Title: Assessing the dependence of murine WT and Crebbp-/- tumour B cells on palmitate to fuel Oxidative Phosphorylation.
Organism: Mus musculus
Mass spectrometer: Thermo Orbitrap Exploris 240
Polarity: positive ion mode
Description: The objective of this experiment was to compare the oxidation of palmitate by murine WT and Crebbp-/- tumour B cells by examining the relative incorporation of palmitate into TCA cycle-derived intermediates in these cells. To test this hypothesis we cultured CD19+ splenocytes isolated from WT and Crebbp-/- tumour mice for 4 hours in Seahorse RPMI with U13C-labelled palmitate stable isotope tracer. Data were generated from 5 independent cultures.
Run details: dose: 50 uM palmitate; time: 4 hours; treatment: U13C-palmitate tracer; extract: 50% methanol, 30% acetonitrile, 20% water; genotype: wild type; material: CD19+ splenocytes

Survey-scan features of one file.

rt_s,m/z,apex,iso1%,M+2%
82,554.288,1.9e5,-,-
83,415.197,1.0e6,-,-
83,279.159,1.0e6,-,-
83,765.674,9.9e5,-,-
83,76.286,9.8e5,-,-
83,812.675,9.8e5,-,-
83,415.193,8.8e5,-,-
83,789.621,7.6e5,-,-
83,719.560,6.4e5,-,-
83,103.803,5.5e5,-,-
83,438.197,5.1e5,-,-
83,446.254,4.9e5,-,-
83,585.317,4.7e5,-,-
83,329.005,4.1e5,-,-
83,82.956,4.0e5,-,-
83,451.382,3.8e5,-,-
83,705.527,3.4e5,-,-
83,716.559,3.2e5,-,-
83,732.589,3.0e5,-,-
83,82.515,3.0e5,-,-
83,790.576,3.0e5,-,-
83,381.298,2.7e5,-,-
83,785.653,2.4e5,-,-
83,680.573,2.4e5,-,-
83,431.206,2.3e5,-,-
83,133.064,1.9e5,-,-
83,736.608,1.7e5,-,-
83,542.207,1.7e5,-,-
83,85.187,1.6e5,-,-
83,554.406,1.3e5,-,-
84,404.220,1.0e6,28,-
84,769.505,7.6e5,-,-
84,119.087,6.3e5,-,-
84,794.699,5.7e5,-,-
84,458.234,5.4e5,-,-
84,427.303,4.8e5,-,-
84,374.307,4.6e5,-,-
84,135.080,3.7e5,-,-
84,706.594,3.7e5,-,-
84,375.311,3.1e5,-,-
84,78.175,2.4e5,-,-
84,783.637,2.2e5,-,-
84,485.359,2.0e5,-,-
85,331.284,8.7e5,-,-
85,736.577,7.0e5,29,-
85,348.311,6.9e5,-,-
85,701.560,6.1e5,30,-
85,414.228,6.0e5,-,-
85,473.265,5.5e5,-,-
85,651.538,4.2e5,-,-
85,108.060,3.7e5,-,-
85,183.078,3.4e5,-,-
85,338.342,3.0e5,-,-
85,432.213,3.0e5,-,-
85,804.663,3.0e5,-,-
85,448.233,2.5e5,-,-
85,163.075,2.0e5,-,-
86,243.183,7.8e5,-,-
86,717.614,7.2e5,-,-
86,432.254,5.1e5,-,-
86,797.536,4.9e5,-,-
86,327.008,3.8e5,-,-
86,474.269,3.0e5,-,-
86,453.168,2.9e5,-,-
86,416.197,2.7e5,-,-
86,336.326,2.6e5,-,-
86,239.128,1.8e5,-,-
87,441.208,4.8e5,-,-
87,679.570,4.1e5,-,-
87,692.559,3.3e5,-,-
87,731.605,2.4e5,-,-
87,700.590,2.2e5,-,-
87,76.175,2.1e5,-,-
87,675.544,1.8e5,-,-
87,362.290,1.7e5,-,-
87,82.627,1.4e5,-,-
88,732.614,7.7e5,-,-
88,207.159,7.2e5,-,-
88,158.154,3.6e5,-,-
88,734.679,2.9e5,-,-
88,707.600,2.6e5,-,-
88,652.541,2.5e5,-,-
88,79.290,2.2e5,-,-
89,480.345,5.0e5,-,-
89,544.340,4.6e5,-,-
89,454.293,4.6e5,-,-
89,538.387,4.1e5,-,-
89,209.154,2.7e5,-,-
89,413.308,2.6e5,-,-
89,790.623,2.4e5,-,-
89,362.759,2.1e5,-,-
89,459.238,1.9e5,-,-
89,200.164,1.7e5,-,-
89,242.175,1.5e5,-,-
90,163.133,1.0e6,-,-
90,244.191,4.4e5,-,-
90,428.374,4.3e5,-,-
90,658.543,4.2e5,54,-
90,432.280,4.0e5,-,-
90,760.646,3.7e5,-,-
90,76.398,3.6e5,-,-
90,438.298,3.5e5,-,-
90,226.180,3.3e5,-,-
90,476.307,2.5e5,-,-
90,426.358,2.5e5,-,-
90,520.340,2.2e5,-,-
90,124.085,2.2e5,-,-
90,226.993,2.0e5,-,-
90,131.093,2.0e5,-,-
90,564.359,1.9e5,-,-
90,536.212,1.9e5,-,-
90,211.169,1.8e5,-,-
90,253.155,1.8e5,-,-
90,300.290,1.7e5,-,-
90,552.403,1.7e5,-,-
90,512.394,6.4e5,-,-
90,398.327,4.8e5,-,-
90,415.393,2.5e5,-,-
90,506.360,2.4e5,-,-
91,508.376,4.9e5,-,-
91,196.154,3.2e5,-,-
91,494.324,2.9e5,-,-
92,179.128,8.3e5,-,-
92,386.358,6.0e5,-,-
92,226.144,2.8e5,-,-
92,384.222,2.1e5,-,-
92,297.160,1.9e5,-,-
92,545.344,1.5e5,-,-
93,518.322,9.8e5,24,-
93,193.144,6.3e5,-,-
93,344.228,5.8e5,-,-
93,343.296,5.7e5,-,-
93,416.337,5.1e5,-,-
93,483.364,3.6e5,-,-
93,388.254,3.5e5,-,-
93,172.133,3.1e5,-,-
93,468.309,2.2e5,-,-
93,432.391,1.9e5,-,-
93,301.285,1.7e5,-,-
93,370.295,1.7e5,-,-
93,336.181,1.6e5,-,-
93,371.327,1.6e5,-,-
93,181.122,1.5e5,-,-
94,344.280,9.5e5,-,-
94,300.202,9.3e5,-,-
94,313.176,7.1e5,-,-
94,546.354,6.7e5,33,-
94,707.428,4.5e5,45,-
94,388.306,4.3e5,-,-
94,182.139,3.9e5,-,-
94,735.460,2.6e5,-,-
94,180.102,2.1e5,-,-
94,167.107,1.9e5,-,-
94,193.134,1.7e5,-,-
94,217.107,1.6e5,-,-
95,228.123,1.0e6,-,-
95,260.186,8.1e5,-,-
95,170.118,6.6e5,-,-
95,422.185,6.0e5,-,-
95,299.149,5.2e5,-,-
95,188.128,4.2e5,-,-
95,394.190,4.1e5,-,-
95,332.243,4.0e5,-,-
95,380.174,3.5e5,-,-
95,304.212,3.4e5,-,-
95,212.087,3.3e5,-,-
95,316.248,3.2e5,-,-
95,410.185,3.2e5,-,-
95,183.102,2.9e5,-,-
95,216.123,2.1e5,-,-
95,244.118,2.1e5,-,-
95,216.159,1.9e5,-,-
95,199.133,1.8e5,-,-
95,162.058,1.4e5,-,-
96,110.065,7.7e5,-,-
96,186.112,5.6e5,-,-
96,280.121,4.0e5,-,-
96,438.179,3.0e5,-,-
96,146.118,2.6e5,-,-
96,318.155,2.3e5,-,-
96,524.216,2.1e5,-,-
96,326.160,2.0e5,-,-
96,210.112,2.0e5,-,-
96,396.169,1.9e5,-,-
96,312.239,1.9e5,-,-
96,198.113,1.7e5,-,-
96,453.168,1.6e5,-,-
96,421.201,1.4e5,-,-
96,261.160,1.2e5,-,-
97,385.197,3.8e5,-,-
97,281.149,2.5e5,-,-
97,330.155,2.4e5,-,-
97,206.139,2.0e5,-,-
97,299.160,1.8e5,-,-
97,312.144,1.7e5,-,-
97,229.061,1.2e5,-,-
97,384.213,1.1e5,-,-
97,240.123,7.8e4,-,-
98,518.275,1.0e6,30,6
98,246.170,4.5e5,-,-
98,381.298,3.2e5,-,-
98,115.095,2.3e5,-,-
98,160.097,2.2e5,-,-
98,532.721,1.8e5,-,-
98,615.262,1.6e5,-,-
98,586.321,1.5e5,-,-
98,344.066,7.0e4,-,-
98,391.190,6.9e4,-,-
99,212.088,8.2e5,-,-
99,151.097,5.7e5,-,-
99,231.134,3.4e5,-,-
99,242.100,2.4e5,-,-
99,212.084,2.1e5,-,-
99,187.108,2.0e5,-,-
99,224.128,1.9e5,-,-
99,321.131,1.8e5,-,-
99,156.081,1.8e5,-,-
99,212.138,1.7e5,-,-
99,215.103,1.6e5,-,-
99,154.086,1.6e5,-,-
99,317.171,1.4e5,-,-
99,132.102,1.1e5,-,-
100,172.097,9.8e5,-,-
100,578.275,4.9e5,31,-
100,86.060,4.8e5,-,-
100,193.095,3.2e5,-,-
100,353.266,3.0e5,-,-
100,867.341,2.1e5,41,-
100,246.134,1.9e5,-,-
100,291.640,1.5e5,-,-
100,172.110,1.3e5,-,-
100,711.575,1.1e5,-,-
100,440.149,8.8e4,-,-
100,539.227,8.6e4,-,-
101,213.095,9.1e5,-,-
101,213.123,3.4e5,-,-
101,202.107,9.3e4,-,-
101,126.055,6.1e4,-,-
101,232.154,8.9e5,10,-
101,339.621,4.6e5,31,-
101,222.113,4.0e5,18,-
101,213.092,3.4e5,-,-
101,276.181,3.0e5,-,-
101,191.111,2.0e5,-,-
101,220.133,1.5e5,-,-
101,113.090,1.5e5,-,-
101,235.077,1.1e5,-,-
101,469.705,8.9e4,-,-
101,336.613,7.7e4,-,-
101,181.086,7.3e4,-,-
102,382.201,7.0e5,20,-
102,323.175,9.7e4,-,-
102,128.071,9.3e4,-,-
102,271.165,7.7e4,-,-
102,146.980,7.5e4,-,-
102,634.271,7.3e4,-,-
102,275.104,6.8e4,-,-
103,282.201,1.1e5,-,-
103,188.092,1.1e5,-,-
103,291.069,1.0e5,-,-
103,126.103,7.9e4,-,-
103,461.130,5.9e4,-,-
104,102.055,1.6e5,-,-
104,401.195,1.5e5,-,-
104,208.133,1.4e5,-,-
104,152.047,1.4e5,-,-
104,97.991,1.2e5,-,-
104,564.354,1.2e5,-,-
104,638.243,6.3e4,-,-
104,262.144,5.2e4,-,-
104,193.163,4.5e4,-,-
105,550.709,3.1e5,27,-
105,216.066,3.1e5,-,-
105,445.667,1.7e5,-,-
105,144.982,1.5e5,-,-
105,113.071,1.4e5,-,-
105,405.173,1.1e5,-,-
105,109.076,8.1e4,-,-
105,209.069,7.7e4,-,-
105,72.917,5.6e4,-,-
105,154.044,5.2e4,-,-
105,774.544,5.0e4,-,-
105,185.093,4.5e4,-,-
105,114.055,4.3e4,-,-
105,463.136,4.3e4,-,-
106,192.138,1.1e6,-,-
106,120.066,2.0e5,-,-
106,212.139,1.5e5,-,-
106,592.386,1.5e5,-,-
106,176.092,8.6e4,-,-
106,146.081,6.8e4,-,-
106,166.086,5.5e4,-,-
106,102.091,5.3e4,-,-
107,467.147,9.9e4,-,-
107,196.112,7.0e4,-,-
107,613.866,6.6e4,-,-
107,300.645,5.4e4,-,-
107,251.103,4.7e4,-,-
107,624.858,4.6e4,-,-
108,461.139,3.0e5,-,-
108,427.154,1.5e5,-,-
108,166.975,1.1e5,-,-
108,236.081,1.0e5,-,-
108,143.082,7.9e4,-,-
108,456.156,7.0e4,-,-
108,106.086,6.1e4,-,-
108,171.117,5.3e4,-,-
109,656.754,1.3e5,-,-
109,551.210,1.3e5,-,-
109,173.100,1.2e5,-,-
109,388.342,1.0e5,-,-
109,425.188,9.2e4,-,-
109,290.035,8.0e4,-,-
109,212.112,6.9e4,-,-
109,612.182,6.9e4,-,-
109,296.052,6.1e4,-,-
109,125.107,4.4e4,-,-
110,219.142,6.2e4,-,-
110,820.622,4.6e4,-,-
111,218.139,1.9e5,-,-
111,128.082,1.1e5,-,-
112,593.389,5.7e4,-,-
112,792.693,5.6e4,-,-
112,220.145,4.2e4,-,-
113,371.316,3.3e5,25,-
113,239.106,1.9e5,-,-
113,256.059,1.5e5,-,-
113,729.410,5.0e4,-,-
113,212.034,1.2e5,-,-
113,134.081,6.9e4,-,-
113,837.548,4.8e4,-,-
113,128.954,4.6e4,-,-
114,518.322,2.4e5,29,-
114,510.356,1.7e5,-,-
114,714.605,1.2e5,-,-
114,416.396,7.0e4,-,-
114,206.154,6.2e4,-,-
114,300.202,6.1e4,-,-
114,707.428,6.0e4,-,-
114,745.558,5.9e4,-,-
114,299.258,5.6e4,-,-
114,458.234,5.3e4,-,-
114,505.222,5.1e4,-,-
114,184.091,4.8e4,-,-
114,344.280,4.8e4,-,-
114,272.113,4.1e4,-,-
115,327.382,5.9e4,-,-
115,261.121,5.8e4,-,-
115,730.539,4.4e4,-,-
115,506.205,4.3e4,-,-
116,419.316,7.8e4,-,-
116,271.227,4.4e4,-,-
117,181.026,3.0e5,-,-
117,96.045,1.8e5,-,-
117,198.052,1.4e5,-,-
117,261.088,4.4e4,-,-
118,212.116,5.3e4,-,-
118,180.087,4.8e4,-,-
118,171.186,4.3e4,-,-
119,326.378,2.0e5,-,-
119,302.305,6.0e4,-,-
120,103.087,2.6e5,-,-
120,85.076,2.6e5,-,-
120,98.071,1.9e5,-,-
120,110.060,1.4e5,-,-
120,101.071,1.3e5,-,-
120,788.544,7.9e4,-,-
120,645.127,4.5e4,-,-
121,396.216,1.1e5,-,-
121,298.097,8.6e4,-,-
121,627.116,4.4e4,-,-
122,186.222,5.9e4,-,-
124,212.098,9.3e5,-,-
124,100.077,1.2e5,-,-
124,139.050,4.8e4,-,-
124,194.102,4.2e4,-,-
124,243.196,4.1e4,-,-
125,219.142,4.7e4,-,-
126,416.028,4.8e4,-,-
127,434.039,6.3e4,-,-
131,157.170,4.2e4,-,-
135,182.085,5.2e4,-,-
136,85.076,6.9e5,-,-
136,74.060,4.1e5,-,-
136,103.087,3.8e5,-,-
136,98.071,3.5e5,-,-
137,101.071,1.7e5,-,-
139,241.216,8.1e4,-,-
139,405.200,2.5e5,-,-
139,227.200,6.7e4,-,-
140,283.263,5.0e4,-,-
140,253.216,4.9e4,-,-
140,183.138,4.6e4,-,-
140,285.185,4.5e4,-,-
142,421.174,4.4e4,-,-
143,406.203,5.9e4,-,-
143,277.199,5.0e4,-,-
143,328.202,4.4e4,-,-
144,211.169,7.4e4,-,-
144,225.185,5.5e4,-,-
